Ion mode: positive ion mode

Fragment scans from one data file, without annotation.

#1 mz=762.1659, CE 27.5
strong (>30%): 681.124 359.076 341.066 323.055 313.070 299.055 295.060 281.044 277.050 271.060 267.065 253.049 249.055 225.055 221.060
medium (5-30%): 653.128 387.072 331.082 309.038 282.051 269.045 255.065 251.070 243.065 239.070 223.075 197.059 165.070

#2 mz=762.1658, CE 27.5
strong (>30%): 387.071 359.076 323.055 313.070 295.060 277.049 253.049 249.055 225.054 221.060
medium (5-30%): 377.088 345.061 341.065 331.082 299.055 281.044 271.059 270.052 267.065 255.066 243.065 242.057 239.070 211.075 197.060 193.065 165.070 137.023

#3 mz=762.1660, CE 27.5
strong (>30%): 387.071 359.076 323.055 313.070 295.060 277.049 253.049 249.055 221.059
medium (5-30%): 699.134 345.060 341.065 331.081 299.055 281.044 271.060 270.052 267.065 255.065 243.065 242.058 239.070 237.053 225.054 197.060 193.065 165.070 137.023

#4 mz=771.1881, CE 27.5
strong (>30%): 549.114 519.104 507.105 489.093 369.051 345.051 303.041 297.031 285.030 267.020 255.020 243.020 219.021
medium (5-30%): 537.115 531.102 447.084 429.071 387.061 357.052 327.041 309.030 279.020 273.030 269.036 261.031 231.021 213.009 201.009

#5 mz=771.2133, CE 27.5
strong (>30%): 711.192 527.158 429.097 267.045 104.993
medium (5-30%): 689.210 387.087 365.105 225.035 189.013 165.013 135.003 116.992
weak (<5%): 712.193 549.136 531.130 489.119 430.100 411.087 347.095 309.056 297.057 249.034 177.013 147.003 104.071 62.982

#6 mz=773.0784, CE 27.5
strong (>30%): 593.036 575.026 549.049 529.021 503.042 412.995 394.984 369.005 366.990 350.995 338.994 323.000 320.985 194.974
medium (5-30%): 531.038 513.028 485.031 387.016 348.979 310.999 295.059 295.006 292.988 252.979 249.056 224.984 221.059 212.984

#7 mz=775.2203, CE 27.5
strong (>30%): 775.219
weak (<5%): 471.659 336.038 301.899 224.212 57.957

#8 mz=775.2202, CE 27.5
strong (>30%): 775.220
weak (<5%): 605.344 197.018 188.875 147.097

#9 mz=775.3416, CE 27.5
strong (>30%): 715.321 455.107 321.049 293.054 189.007 177.007 170.996 158.996 149.012 131.002 116.986 98.976
medium (5-30%): 437.097 317.179 311.065 279.039 275.044 261.028 237.028 219.018 201.007 191.023 146.996 143.002 128.986 112.991 110.975 56.966

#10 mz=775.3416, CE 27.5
strong (>30%): 715.320 455.107 321.049 293.054 189.007 177.007 170.996 158.997 149.012 131.002 116.986 98.976
medium (5-30%): 553.269 437.097 317.178 311.065 279.038 275.043 261.028 219.017 201.007 191.023 146.996 143.002 128.986 112.991 110.976 56.966

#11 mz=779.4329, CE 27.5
strong (>30%): 779.433 184.073
medium (5-30%): 125.000 86.097
weak (<5%): 185.076 98.985 87.101 71.074 60.082

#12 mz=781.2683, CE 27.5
strong (>30%): 466.134 465.127
medium (5-30%): 467.136 434.107 422.144 421.139 362.123 184.073
weak (<5%): 713.550 390.117 379.125 363.132 361.117 349.116 347.100 330.097 285.213 265.096 229.071 177.054 163.038 156.901 145.028 125.000 86.097 83.925 69.075

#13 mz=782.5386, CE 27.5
strong (>30%): 274.274
medium (5-30%): 212.237 88.076 70.066
weak (<5%): 275.277 256.265 106.086 57.071

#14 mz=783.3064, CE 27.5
strong (>30%): 287.200
weak (<5%): 288.204 203.106 177.091 137.060

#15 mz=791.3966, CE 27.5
strong (>30%): 791.397
weak (<5%): 714.946 286.687 181.862 93.071

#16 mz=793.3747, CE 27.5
strong (>30%): 793.377
weak (<5%): 707.325 483.157 467.192 429.892 210.212 166.211 113.913 97.029 95.087 95.050 93.070 91.055 89.918 85.029 81.071 79.055 69.034 67.055 61.029 57.034

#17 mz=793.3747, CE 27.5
strong (>30%): 793.377
weak (<5%): 707.325 483.157 467.192 429.892 210.212 166.211 113.913 97.029 95.087 95.050 93.070 91.055 89.918 85.029 81.071 79.055 69.034 67.055 61.029 57.034

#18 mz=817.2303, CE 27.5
strong (>30%): 817.231
medium (5-30%): 69.093
weak (<5%): 292.888 275.214 255.925 179.028

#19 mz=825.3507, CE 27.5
strong (>30%): 825.351 781.358
medium (5-30%): 807.337 763.354 739.353 737.371 719.361 695.360 677.348
weak (<5%): 704.267 533.307 519.097 449.122 431.116 389.108 378.707 287.073 227.053 114.846

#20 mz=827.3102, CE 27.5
strong (>30%): 827.309 795.284
medium (5-30%): 796.286 633.230 541.178 509.153 480.153 468.153 335.100
weak (<5%): 751.291 665.254 481.159 455.177 436.163

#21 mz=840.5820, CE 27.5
strong (>30%): 274.274
medium (5-30%): 88.076
weak (<5%): 275.277 256.263 106.086 102.092 70.066

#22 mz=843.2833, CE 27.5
strong (>30%): 843.282 811.256
medium (5-30%): 812.258 287.056
weak (<5%): 829.256 767.272 557.151 542.192 539.274 452.127 413.104 355.098 343.098 337.090 188.862 177.055 163.039 145.029 67.055 63.027

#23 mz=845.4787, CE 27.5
strong (>30%): 845.483
weak (<5%): 830.336 759.433 551.266 184.074 93.070 91.055 79.055 67.055

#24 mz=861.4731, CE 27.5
strong (>30%): 861.477
weak (<5%): 576.354 123.007 107.087 95.086 81.070 67.055

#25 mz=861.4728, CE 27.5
strong (>30%): 861.476
weak (<5%): 759.431 742.508 717.416 691.403 519.292 463.697 406.961 391.856 97.029 78.980 67.055 61.029

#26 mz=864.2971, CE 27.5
strong (>30%): 343.102 181.049
weak (<5%): 171.065 153.054 85.029

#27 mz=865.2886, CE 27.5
strong (>30%): 865.287
medium (5-30%): 527.188 465.188 379.099 137.060
weak (<5%): 771.748 667.161 574.738 509.179 480.738 415.967 383.146 379.143 365.137 319.080 284.095 263.925 185.042 177.055 163.040 161.060 145.029 135.044 122.036 117.034 107.050 94.042

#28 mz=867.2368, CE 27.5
strong (>30%): 867.237
medium (5-30%): 705.182
weak (<5%): 706.188 543.134 467.342 346.906 252.798 200.936 119.121 104.130

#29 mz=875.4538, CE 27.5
strong (>30%): 875.454
weak (<5%): 615.166 430.385 378.029 325.307 163.039 149.023 113.043 79.055

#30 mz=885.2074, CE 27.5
strong (>30%): 287.055
medium (5-30%): 577.118
weak (<5%): 595.144 288.058

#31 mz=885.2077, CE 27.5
strong (>30%): 287.055
medium (5-30%): 577.118
weak (<5%): 595.144 288.058

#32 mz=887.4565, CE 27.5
strong (>30%): 163.039
medium (5-30%): 145.028 135.044 117.034 89.039
weak (<5%): 497.290 327.159 309.148 199.076 197.060 107.049 95.086 93.070 91.055 81.071 79.055 67.055

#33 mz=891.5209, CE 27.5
strong (>30%): 457.255 257.151 223.094
medium (5-30%): 693.264 655.135 616.295 159.117

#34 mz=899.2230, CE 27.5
strong (>30%): 301.070
medium (5-30%): 609.160 591.133 286.047 258.052
weak (<5%): 302.073 230.057 202.062

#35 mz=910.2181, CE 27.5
strong (>30%): 208.060 163.039
medium (5-30%): 748.180 349.091 341.065 289.070 231.065 210.076 180.065 162.055 148.039 145.028 135.044 120.045 117.034 89.039
weak (<5%): 910.208 300.086 228.087 226.071 209.068 182.081 176.034 164.071 163.062 151.039 133.029 123.044

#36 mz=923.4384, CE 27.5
strong (>30%): 923.438
weak (<5%): 697.321 297.175 254.848 250.985 135.118 79.055 67.055

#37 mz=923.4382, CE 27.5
strong (>30%): 923.438
weak (<5%): 918.362 902.112 469.498 466.957 457.729 223.081 217.985 163.039 162.015 90.067 81.070 67.055

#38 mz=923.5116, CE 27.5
strong (>30%): 473.251 273.146 223.094
weak (<5%): 123.042 105.070

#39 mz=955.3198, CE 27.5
strong (>30%): 955.319
weak (<5%): 771.245 757.235 743.216 729.235 725.240 715.217 529.170 528.159 527.154 511.154 415.139 387.143 317.099 299.091 211.056 193.047 177.054 175.038 151.075 149.021 145.028 119.050 117.034 111.045 91.055 85.029 83.050

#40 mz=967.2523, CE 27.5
strong (>30%): 892.207 463.126 75.045
medium (5-30%): 967.252 893.208 491.120 478.149 435.132 420.108 403.105 392.113 377.125 360.085
weak (<5%): 864.203 849.188 448.103 446.121 434.125 431.100 418.129 406.127 404.112 389.087 374.102 363.110 362.099 295.060 249.054

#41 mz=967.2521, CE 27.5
strong (>30%): 892.207 463.126 75.045
medium (5-30%): 967.253 893.206 491.121 478.150 435.132 420.105 403.105 392.112 377.126 360.087
weak (<5%): 877.177 519.114 448.103 446.123 434.122 431.101 418.129 404.112 388.079 375.112 374.104 363.109 362.102 295.061 233.060

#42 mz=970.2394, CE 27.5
strong (>30%): 906.186
medium (5-30%): 938.211 758.171 726.144 670.153 626.165 404.096 358.092 343.080 331.079 330.097 315.079 300.089 286.070 270.076 139.039
weak (<5%): 907.189 372.108 340.081 312.087 298.071 295.060 284.093 251.071 249.054 221.059 135.044 111.044

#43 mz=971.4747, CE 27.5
strong (>30%): 505.220 305.115
medium (5-30%): 239.068
weak (<5%): 506.226 69.976

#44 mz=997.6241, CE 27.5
strong (>30%): 184.073
medium (5-30%): 520.339 125.000 86.097
weak (<5%): 502.329 104.107 98.984 71.074
